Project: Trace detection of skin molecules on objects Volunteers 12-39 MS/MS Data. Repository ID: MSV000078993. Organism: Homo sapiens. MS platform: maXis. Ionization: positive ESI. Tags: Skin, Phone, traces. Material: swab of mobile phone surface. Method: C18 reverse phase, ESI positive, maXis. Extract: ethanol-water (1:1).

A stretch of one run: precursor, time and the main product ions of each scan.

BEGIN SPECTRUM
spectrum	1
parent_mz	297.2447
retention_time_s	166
#Mass | norm. int.
98.9820 | 57
99.0453 | 64
109.0966 | 58
111.0809 | 44
131.1112 | 48
149.1335 | 51
160.0531 | 68
173.0599 | 53
179.1638 | 64
191.0314 | 62
191.1001 | 55
192.0387 | 56
203.1159 | 62
217.0435 | 86
217.1255 | 61
221.2236 | 57
227.0468 | 51
230.9317 | 44
237.1071 | 48
239.2412 | 96
250.0796 | 100
252.1026 | 45
256.2654 | 64
257.2436 | 95
263.0780 | 65
263.1232 | 52
267.0928 | 57
272.9321 | 74
273.0931 | 55
275.2563 | 60
281.1372 | 53
281.2406 | 55
285.1090 | 58
295.0664 | 49
295.1612 | 99
295.1894 | 57
END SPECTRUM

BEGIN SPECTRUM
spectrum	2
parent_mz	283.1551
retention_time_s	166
#Mass | norm. int.
85.0605 | 19
95.0860 | 17
99.0830 | 18
99.1174 | 30
100.1170 | 15
101.0244 | 14
113.1297 | 15
115.0712 | 15
127.1466 | 19
145.0457 | 15
154.0771 | 14
155.2022 | 20
161.1015 | 16
167.0671 | 14
177.0090 | 16
179.0708 | 16
182.0690 | 23
191.1113 | 15
193.0902 | 19
194.0614 | 15
201.1137 | 15
210.1068 | 20
211.1487 | 13
219.1435 | 16
229.2187 | 16
236.1071 | 17
241.9485 | 14
243.1812 | 14
243.2370 | 18
251.0796 | 20
252.0933 | 14
253.1015 | 18
260.0903 | 15
265.1359 | 36
281.1413 | 16
283.1529 | 100
END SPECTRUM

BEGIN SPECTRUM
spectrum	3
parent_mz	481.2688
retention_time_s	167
#Mass | norm. int.
115.0413 | 65
125.0598 | 69
140.0692 | 57
149.1239 | 100
151.0412 | 53
157.0783 | 69
193.9949 | 74
194.1168 | 56
223.1327 | 41
239.0804 | 50
241.0678 | 38
253.0984 | 60
258.8731 | 49
263.0686 | 50
263.1138 | 56
267.1060 | 51
271.1022 | 40
275.1116 | 49
282.0986 | 66
288.8723 | 46
293.0956 | 32
297.1095 | 59
349.1692 | 54
384.1264 | 49
419.1169 | 46
420.9142 | 38
437.3628 | 74
479.1168 | 44
479.1777 | 44
479.2125 | 32
479.5347 | 38
END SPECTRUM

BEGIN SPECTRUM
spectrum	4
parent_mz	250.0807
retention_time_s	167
#Mass | norm. int.
107.0469 | 36
113.0218 | 39
139.1106 | 38
146.0677 | 42
158.9908 | 31
161.0536 | 49
162.0672 | 28
163.2008 | 24
180.9411 | 30
184.0600 | 50
192.1050 | 21
193.0765 | 56
199.9085 | 16
202.0737 | 47
207.1340 | 29
209.9771 | 26
214.1093 | 36
214.9102 | 39
216.1306 | 41
230.8983 | 27
231.1194 | 33
233.0583 | 29
233.0795 | 45
245.0485 | 33
250.0829 | 100
END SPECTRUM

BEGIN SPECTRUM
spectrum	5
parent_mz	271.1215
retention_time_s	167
#Mass | norm. int.
137.9917 | 58
149.1312 | 38
169.0522 | 30
182.9986 | 56
185.0299 | 50
189.0987 | 49
189.1261 | 45
190.0187 | 36
192.9659 | 14
193.0654 | 40
211.0735 | 44
211.1082 | 42
219.0993 | 40
220.0275 | 39
221.1351 | 47
223.1030 | 41
228.1150 | 59
228.9869 | 14
235.0602 | 100
237.1012 | 41
239.0712 | 61
241.0647 | 38
247.2293 | 42
249.9886 | 30
250.0761 | 85
250.1049 | 48
251.1123 | 44
251.9292 | 18
252.0428 | 31
252.2670 | 15
253.0455 | 45
253.0699 | 52
262.7526 | 49
END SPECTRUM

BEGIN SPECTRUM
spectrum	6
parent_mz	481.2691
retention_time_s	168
#Mass | norm. int.
137.0583 | 4
154.1463 | 1
185.0977 | 2
235.1122 | 2
249.3132 | 1
251.0054 | 1
254.0613 | 2
254.9496 | 1
258.0676 | 2
267.0909 | 1
267.1518 | 1
282.0784 | 1
285.1167 | 1
299.1459 | 1
309.7878 | 1
315.1203 | 2
331.2132 | 1
338.1874 | 2
346.0994 | 1
347.9814 | 1
357.1330 | 1
360.0175 | 1
373.8484 | 2
383.9903 | 2
418.1000 | 1
419.1294 | 2
443.8415 | 1
447.0522 | 1
463.1941 | 1
467.4667 | 2
469.5672 | 1
473.6742 | 1
477.6774 | 1
478.3079 | 2
479.2502 | 1
481.2639 | 100
END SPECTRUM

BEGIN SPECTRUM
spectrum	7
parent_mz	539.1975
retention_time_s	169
#Mass | norm. int.
152.9487 | 46
159.0812 | 39
194.0754 | 41
238.9453 | 37
254.0264 | 35
267.1225 | 33
279.1169 | 39
291.1042 | 36
293.1230 | 38
295.0806 | 41
306.9417 | 35
318.9620 | 41
327.1901 | 38
347.9331 | 34
359.1276 | 45
360.0666 | 35
366.0876 | 33
368.4504 | 44
375.1530 | 33
386.0701 | 36
386.4609 | 41
433.9264 | 33
441.2269 | 41
441.7157 | 43
451.9937 | 39
491.6824 | 37
497.1167 | 44
498.4900 | 100
498.6848 | 36
498.9940 | 43
507.4951 | 47
508.1510 | 36
510.0052 | 68
516.5006 | 36
518.9977 | 35
528.0255 | 44
END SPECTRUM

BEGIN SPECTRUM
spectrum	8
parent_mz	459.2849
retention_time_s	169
#Mass | norm. int.
87.0436 | 13
89.0593 | 31
133.0852 | 100
135.1727 | 16
136.0620 | 36
145.0553 | 22
177.1132 | 57
178.1088 | 23
197.1179 | 27
207.1169 | 15
221.1352 | 14
225.1036 | 34
231.0469 | 17
245.0954 | 31
265.1662 | 44
268.9620 | 25
281.1243 | 21
287.0771 | 27
297.1052 | 22
299.0426 | 17
299.1871 | 24
301.1855 | 26
308.0750 | 29
321.0964 | 35
324.2471 | 25
325.0318 | 34
343.6693 | 14
353.2278 | 16
384.0291 | 17
389.1316 | 16
390.6709 | 13
398.8972 | 19
403.0505 | 35
403.3180 | 14
415.2422 | 37
457.2470 | 52
END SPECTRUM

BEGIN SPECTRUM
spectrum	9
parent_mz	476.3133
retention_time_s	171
#Mass | norm. int.
89.0596 | 23
99.0435 | 15
113.0282 | 17
133.0855 | 40
134.0836 | 14
136.0992 | 18
157.8620 | 15
171.0517 | 19
175.9920 | 17
177.1146 | 15
178.1221 | 18
185.0435 | 14
189.0497 | 15
205.0700 | 13
248.0463 | 16
257.0432 | 13
267.1485 | 13
283.1619 | 17
305.8696 | 15
309.1790 | 14
312.0916 | 16
327.1793 | 14
335.2535 | 14
340.0294 | 16
361.1125 | 15
383.1023 | 14
395.0777 | 15
433.3300 | 13
441.2741 | 14
459.2790 | 58
460.2825 | 25
461.2979 | 14
462.6891 | 13
473.1593 | 14
473.1962 | 14
476.3108 | 100
END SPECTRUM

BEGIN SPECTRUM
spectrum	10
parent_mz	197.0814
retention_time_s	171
#Mass | norm. int.
95.9451 | 32
110.0689 | 9
115.9390 | 16
138.1180 | 5
138.9583 | 36
156.9555 | 80
157.9995 | 28
174.9667 | 42
176.0079 | 42
180.9546 | 31
181.0777 | 36
197.0779 | 100
END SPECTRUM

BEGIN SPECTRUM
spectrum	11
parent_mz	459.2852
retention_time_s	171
#Mass | norm. int.
89.0585 | 38
94.9058 | 25
102.0263 | 24
133.0865 | 100
134.0885 | 33
175.0857 | 32
175.1073 | 38
177.1123 | 24
211.1604 | 41
221.1409 | 31
222.1507 | 34
239.0928 | 24
241.8312 | 24
258.1411 | 26
265.2083 | 28
271.0893 | 24
275.0458 | 29
280.0417 | 30
287.0771 | 25
325.2721 | 30
327.1865 | 26
338.9192 | 31
347.2991 | 25
371.2077 | 32
372.2353 | 25
393.4153 | 39
398.2541 | 33
411.0668 | 30
415.2444 | 36
419.2026 | 27
428.1792 | 36
437.1011 | 33
441.2686 | 28
457.1153 | 30
457.1864 | 27
457.2101 | 28
END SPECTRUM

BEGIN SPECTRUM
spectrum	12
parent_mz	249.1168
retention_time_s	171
#Mass | norm. int.
91.0536 | 22
95.0822 | 26
107.0481 | 17
111.0769 | 17
121.0277 | 17
134.9370 | 25
151.1684 | 20
157.0674 | 24
157.1109 | 25
159.0837 | 39
161.0562 | 22
161.0991 | 27
174.0636 | 25
175.1015 | 15
177.0251 | 13
187.0742 | 19
189.0551 | 15
191.0262 | 17
191.1087 | 16
205.0928 | 20
209.0820 | 19
213.1172 | 23
214.0396 | 22
219.0995 | 17
219.9362 | 11
226.0744 | 21
231.1256 | 27
232.0910 | 43
233.0675 | 16
233.1222 | 25
240.1210 | 18
249.1138 | 100
END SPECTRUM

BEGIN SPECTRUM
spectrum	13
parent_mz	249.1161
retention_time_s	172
#Mass | norm. int.
111.1174 | 20
115.0564 | 16
121.0934 | 17
129.0860 | 12
143.0862 | 17
144.0536 | 8
157.0710 | 22
157.0885 | 21
159.0862 | 25
159.1139 | 13
167.0750 | 20
169.0808 | 13
183.0795 | 21
187.0833 | 13
189.0935 | 16
193.0794 | 16
199.0773 | 13
199.9565 | 15
203.0690 | 18
204.9192 | 20
207.9794 | 15
209.0390 | 19
213.1126 | 8
215.1496 | 14
216.0753 | 10
221.1058 | 13
225.9998 | 19
227.1013 | 13
231.1153 | 16
233.1193 | 19
249.1128 | 100
END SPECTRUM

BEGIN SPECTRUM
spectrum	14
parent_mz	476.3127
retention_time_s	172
#Mass | norm. int.
87.0455 | 17
89.0612 | 32
90.0602 | 38
115.0436 | 14
122.1043 | 18
133.0840 | 29
134.0858 | 14
143.1647 | 17
145.0554 | 15
163.0790 | 14
176.0106 | 16
177.1184 | 22
208.1400 | 19
221.1318 | 19
234.9903 | 17
241.0742 | 17
246.0304 | 18
253.1461 | 14
267.1096 | 15
267.1682 | 21
268.1832 | 16
271.1681 | 14
279.1459 | 26
279.1773 | 15
320.1032 | 15
331.1120 | 20
333.2504 | 19
384.1463 | 16
385.1292 | 15
397.1359 | 16
458.2344 | 18
459.2801 | 100
460.2782 | 31
460.3169 | 21
462.7706 | 15
476.3072 | 47
END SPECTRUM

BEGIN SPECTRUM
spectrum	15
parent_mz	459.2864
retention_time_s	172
#Mass | norm. int.
89.0665 | 50
95.0493 | 40
110.9742 | 43
133.0833 | 44
159.0010 | 36
161.0613 | 32
175.1005 | 59
177.1099 | 43
178.1169 | 46
185.0517 | 46
189.1017 | 50
221.1560 | 59
223.1597 | 56
226.0267 | 32
251.1252 | 32
258.0453 | 34
261.0505 | 33
265.1617 | 37
267.1617 | 37
299.0875 | 36
314.1256 | 44
315.0603 | 41
327.2874 | 32
329.0129 | 46
368.8859 | 45
374.0909 | 44
374.1409 | 41
375.1532 | 55
393.1552 | 36
397.1003 | 43
415.2496 | 100
415.9965 | 52
416.2643 | 31
417.0964 | 35
433.1026 | 32
441.2604 | 41
END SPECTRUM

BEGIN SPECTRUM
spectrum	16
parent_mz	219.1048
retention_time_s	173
#Mass | norm. int.
90.9740 | 14
131.0068 | 17
137.0614 | 34
139.0803 | 27
144.0011 | 27
146.9610 | 20
159.0813 | 21
160.1037 | 21
161.0866 | 8
167.0313 | 6
169.0699 | 26
170.0752 | 14
173.0629 | 41
173.1361 | 32
174.0689 | 27
174.0873 | 22
175.0779 | 27
177.0569 | 16
179.0018 | 20
188.0831 | 21
189.0889 | 28
189.1126 | 24
190.1012 | 24
196.0780 | 26
201.0885 | 73
201.2042 | 9
219.1043 | 100
END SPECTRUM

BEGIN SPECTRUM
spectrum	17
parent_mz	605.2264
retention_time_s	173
#Mass | norm. int.
143.0957 | 81
157.9695 | 43
247.0014 | 43
249.1814 | 38
259.0781 | 52
267.1454 | 55
287.1682 | 58
299.1046 | 55
300.0822 | 46
303.1006 | 51
315.1555 | 64
323.1631 | 52
326.0976 | 58
347.0176 | 59
348.0037 | 54
351.1082 | 57
363.0235 | 42
367.1690 | 61
397.1358 | 41
409.4597 | 74
415.0762 | 74
441.1183 | 39
445.2083 | 65
473.1335 | 45
519.8686 | 62
536.4994 | 62
542.1197 | 46
547.1970 | 58
549.5300 | 55
581.7109 | 52
590.1975 | 41
591.6865 | 43
596.6696 | 75
602.2249 | 68
602.7228 | 100
603.2062 | 46
END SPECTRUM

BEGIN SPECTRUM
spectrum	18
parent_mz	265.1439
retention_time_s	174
#Mass | norm. int.
106.1263 | 11
109.1010 | 20
151.0047 | 23
151.1220 | 29
156.1651 | 24
157.0605 | 20
159.0988 | 10
161.1067 | 16
165.0428 | 10
170.0726 | 18
170.1141 | 22
171.0777 | 21
172.0493 | 18
175.0833 | 23
185.0544 | 16
187.0738 | 17
193.0821 | 14
204.0843 | 31
205.0985 | 26
207.0977 | 17
209.1137 | 14
210.0378 | 24
212.1238 | 17
214.1066 | 20
216.0723 | 18
231.1166 | 15
235.0955 | 20
237.1106 | 21
239.1698 | 14
247.1139 | 16
248.0902 | 24
249.1109 | 100
250.0391 | 17
263.1205 | 17
263.2173 | 17
265.1413 | 85
END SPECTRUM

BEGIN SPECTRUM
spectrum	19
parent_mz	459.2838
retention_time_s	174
#Mass | norm. int.
89.0589 | 28
131.0705 | 47
133.0876 | 75
177.1151 | 100
195.0824 | 35
213.0429 | 32
221.1372 | 38
242.9737 | 28
245.0830 | 34
257.1261 | 34
259.1422 | 33
262.9689 | 31
265.1566 | 31
279.1307 | 31
283.1687 | 46
287.0873 | 43
290.8905 | 38
292.0380 | 46
295.1455 | 34
304.8931 | 36
305.1055 | 49
320.1031 | 60
323.0201 | 44
325.2059 | 47
326.1945 | 32
331.9918 | 34
355.0654 | 30
370.0516 | 31
371.1503 | 29
378.8986 | 31
414.1611 | 31
425.2554 | 35
437.1095 | 34
456.1847 | 39
456.2272 | 43
457.1621 | 30
END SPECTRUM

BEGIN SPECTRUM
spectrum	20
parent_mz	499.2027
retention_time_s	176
#Mass | norm. int.
87.0473 | 27
89.0562 | 76
115.0393 | 36
133.0872 | 42
135.1057 | 22
142.0794 | 39
143.1100 | 25
151.0389 | 34
153.0250 | 49
171.0335 | 22
177.1127 | 35
181.0536 | 34
184.1331 | 31
185.0814 | 24
194.0394 | 21
203.0701 | 25
236.1928 | 25
267.1225 | 24
274.1199 | 22
283.0850 | 29
289.1024 | 20
314.0973 | 26
325.2004 | 24
335.1771 | 25
351.0746 | 22
383.3281 | 28
415.1005 | 34
415.2463 | 33
441.1099 | 40
468.7445 | 33
479.0736 | 32
485.2962 | 28
496.2259 | 27
496.9881 | 29
497.1640 | 22
499.1956 | 100
END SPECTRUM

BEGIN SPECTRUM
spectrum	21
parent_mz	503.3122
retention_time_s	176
#Mass | norm. int.
89.0570 | 31
91.0688 | 24
98.0859 | 26
109.0635 | 37
125.0599 | 25
133.0854 | 52
133.1022 | 31
136.0876 | 33
175.1014 | 25
177.1113 | 24
197.0565 | 26
219.1142 | 36
221.1383 | 29
227.1234 | 21
265.1630 | 27
277.1870 | 24
279.1206 | 29
283.1284 | 21
287.1546 | 25
297.2297 | 22
303.7898 | 23
305.0805 | 24
309.2037 | 25
359.2481 | 27
365.0761 | 21
409.2704 | 30
415.2665 | 54
420.0662 | 30
421.1225 | 27
430.0328 | 25
439.1240 | 33
466.1862 | 31
488.0775 | 23
498.2212 | 24
501.2048 | 27
503.3082 | 100
END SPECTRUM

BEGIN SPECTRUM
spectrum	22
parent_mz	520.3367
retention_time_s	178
#Mass | norm. int.
133.0850 | 100
177.1127 | 23
189.0933 | 21
203.0700 | 27
213.1037 | 26
238.9852 | 20
242.1033 | 29
265.1435 | 32
267.1679 | 25
275.0457 | 21
278.1114 | 24
279.9085 | 23
281.1242 | 24
281.2376 | 26
295.1556 | 22
309.1894 | 19
309.8296 | 20
325.1393 | 21
337.1093 | 24
339.9485 | 21
416.1016 | 35
433.9386 | 21
433.9759 | 25
451.9892 | 24
459.2647 | 45
462.6761 | 26
473.8212 | 20
479.2737 | 23
498.5067 | 56
498.6650 | 23
502.1616 | 20
503.3064 | 91
505.3037 | 23
507.2098 | 24
508.0252 | 25
517.1604 | 25
END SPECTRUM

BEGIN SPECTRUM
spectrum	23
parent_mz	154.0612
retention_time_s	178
#Mass | norm. int.
83.0931 | 30
127.0380 | 31
129.0407 | 25
130.0161 | 44
134.9416 | 44
154.0582 | 100
END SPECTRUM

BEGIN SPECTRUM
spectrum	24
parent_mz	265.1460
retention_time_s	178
#Mass | norm. int.
95.0860 | 44
95.9295 | 39
97.0997 | 40
99.0434 | 41
111.8431 | 46
112.0283 | 64
133.0701 | 44
143.1028 | 24
163.0383 | 69
165.1296 | 33
169.0858 | 47
170.0751 | 71
177.0620 | 57
179.0682 | 51
180.0541 | 46
183.0040 | 46
188.0829 | 42
191.0619 | 36
196.0500 | 67
208.0997 | 49
209.1279 | 54
210.0665 | 63
213.1270 | 39
218.0821 | 59
222.9249 | 54
231.1406 | 53
233.0735 | 52
235.1121 | 46
235.1578 | 54
237.0462 | 38
237.9380 | 28
239.0282 | 30
247.0887 | 49
249.1136 | 38
253.0763 | 51
265.1424 | 100
END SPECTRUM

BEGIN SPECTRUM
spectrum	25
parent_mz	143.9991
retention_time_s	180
#Mass | norm. int.
84.9608 | 100
102.9665 | 17
104.0091 | 49
114.0793 | 29
114.9603 | 26
122.0168 | 34
125.9867 | 26
END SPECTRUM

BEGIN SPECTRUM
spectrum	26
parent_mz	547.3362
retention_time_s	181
#Mass | norm. int.
89.0628 | 96
131.0773 | 46
133.0841 | 96
177.1113 | 100
194.0062 | 59
205.0588 | 41
221.1383 | 50
222.1420 | 51
227.9172 | 50
250.0833 | 41
253.0228 | 60
264.9624 | 51
265.1405 | 51
267.1574 | 48
275.1054 | 41
306.8583 | 44
310.0925 | 51
323.1668 | 41
366.9444 | 43
380.0841 | 44
396.9022 | 41
405.0695 | 55
441.2814 | 42
459.0905 | 55
470.1796 | 62
503.5713 | 55
507.4791 | 60
510.0178 | 43
517.9979 | 52
519.0146 | 44
519.4905 | 58
526.9904 | 65
527.1168 | 54
527.4767 | 50
544.6927 | 53
545.1955 | 81
END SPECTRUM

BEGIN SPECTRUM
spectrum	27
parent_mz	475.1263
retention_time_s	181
#Mass | norm. int.
107.0461 | 52
116.0740 | 17
121.0234 | 54
123.0400 | 39
136.9962 | 40
144.0107 | 61
170.1116 | 26
181.0430 | 38
221.1265 | 29
233.1497 | 48
237.1046 | 39
259.1198 | 75
279.1425 | 100
282.0221 | 38
285.0861 | 38
297.1511 | 32
307.1614 | 35
309.1198 | 25
315.1345 | 39
326.2701 | 30
331.1410 | 60
335.0644 | 50
337.9718 | 49
342.2333 | 52
353.1383 | 44
370.1436 | 50
372.8496 | 39
385.0902 | 48
399.1676 | 54
426.1655 | 38
443.0837 | 48
455.1491 | 42
457.2176 | 37
473.2062 | 42
END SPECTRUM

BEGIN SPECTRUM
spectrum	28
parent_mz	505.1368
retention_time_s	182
#Mass | norm. int.
107.1016 | 16
115.0414 | 12
134.0879 | 13
137.0963 | 16
181.0402 | 24
191.1484 | 17
206.0509 | 16
209.1549 | 12
213.1764 | 11
247.0951 | 19
282.1188 | 14
291.0363 | 16
308.1240 | 17
310.0433 | 13
319.1254 | 13
320.2526 | 22
329.1571 | 11
341.1267 | 11
355.0916 | 13
357.2270 | 10
365.0845 | 10
369.0615 | 13
371.2078 | 11
383.1257 | 11
393.0960 | 15
421.1961 | 10
425.2175 | 12
439.1220 | 18
449.2413 | 11
457.2812 | 11
466.0532 | 17
470.3518 | 12
487.2696 | 14
491.2019 | 13
502.2153 | 11
505.1310 | 100
END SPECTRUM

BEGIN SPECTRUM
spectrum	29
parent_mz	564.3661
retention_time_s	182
#Mass | norm. int.
87.0455 | 11
89.0637 | 11
131.0736 | 14
133.0868 | 57
177.1148 | 25
179.0736 | 13
181.0108 | 14
213.1039 | 10
219.1233 | 15
237.0096 | 9
258.0804 | 10
268.1636 | 16
273.0378 | 10
282.1322 | 11
283.0917 | 11
294.0942 | 12
307.1587 | 11
309.1721 | 10
321.1286 | 10
353.2017 | 14
359.0598 | 13
365.1750 | 13
440.0163 | 11
441.3021 | 13
452.0994 | 12
493.1740 | 16
505.1194 | 10
527.7742 | 15
539.0911 | 10
546.9550 | 13
547.2295 | 10
547.3354 | 20
548.3386 | 19
556.7137 | 23
561.3073 | 11
564.3605 | 100
END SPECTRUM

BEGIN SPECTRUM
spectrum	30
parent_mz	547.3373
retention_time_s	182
#Mass | norm. int.
89.0576 | 38
89.0658 | 50
90.0601 | 33
97.0292 | 43
115.9583 | 38
133.0862 | 66
166.9362 | 54
177.1072 | 40
177.1336 | 48
178.1201 | 33
216.0460 | 31
219.1201 | 40
239.1452 | 31
265.1339 | 34
265.1722 | 39
267.1518 | 34
273.0443 | 47
277.2600 | 33
278.0022 | 31
284.0896 | 44
295.1182 | 33
295.1576 | 41
303.1005 | 37
319.1609 | 37
364.1231 | 34
373.1259 | 37
398.1153 | 51
442.1045 | 33
443.0374 | 36
447.5275 | 38
509.2274 | 39
512.0316 | 40
524.5037 | 47
527.4865 | 39
545.2090 | 100
547.3368 | 93
END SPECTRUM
